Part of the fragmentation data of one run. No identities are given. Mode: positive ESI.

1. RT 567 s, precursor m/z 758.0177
**Intense (> 30 %)** 184.074,758.025
**Moderate (10–30 %)** 756.505
**Faint (≤ 10 %)** 185.075,367.319,563.373,601.533,617.520,621.413,679.459

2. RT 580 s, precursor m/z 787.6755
**Intense (> 30 %)** 184.074
**Faint (≤ 10 %)** 137.133,185.081,447.303,448.299,603.535,604.543,785.537,786.033

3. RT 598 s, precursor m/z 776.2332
**Intense (> 30 %)** 223.064,299.063,355.072,356.070,359.030,371.102,429.088
**Moderate (10–30 %)** 167.055,285.012,357.069

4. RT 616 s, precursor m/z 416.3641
**Intense (> 30 %)** 150.066,151.076,191.106
**Moderate (10–30 %)** 152.080,416.363
**Faint (≤ 10 %)** 135.084,145.099,165.092,177.095,192.108

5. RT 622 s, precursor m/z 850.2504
**Intense (> 30 %)** 299.062,355.070,356.071,371.102
**Moderate (10–30 %)** 223.064,281.053,285.009,357.067,359.031,429.087

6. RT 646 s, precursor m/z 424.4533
**Intense (> 30 %)** 424.455
**Moderate (10–30 %)** 200.200
**Faint (≤ 10 %)** 88.073,152.997,180.990,201.209,228.228,233.898,255.913,284.293

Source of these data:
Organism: Homo sapiens
Instrument: maXis
Method: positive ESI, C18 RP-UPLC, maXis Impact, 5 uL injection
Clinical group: healthy
Extract: methanol-water (4:1)
Material: breast milk
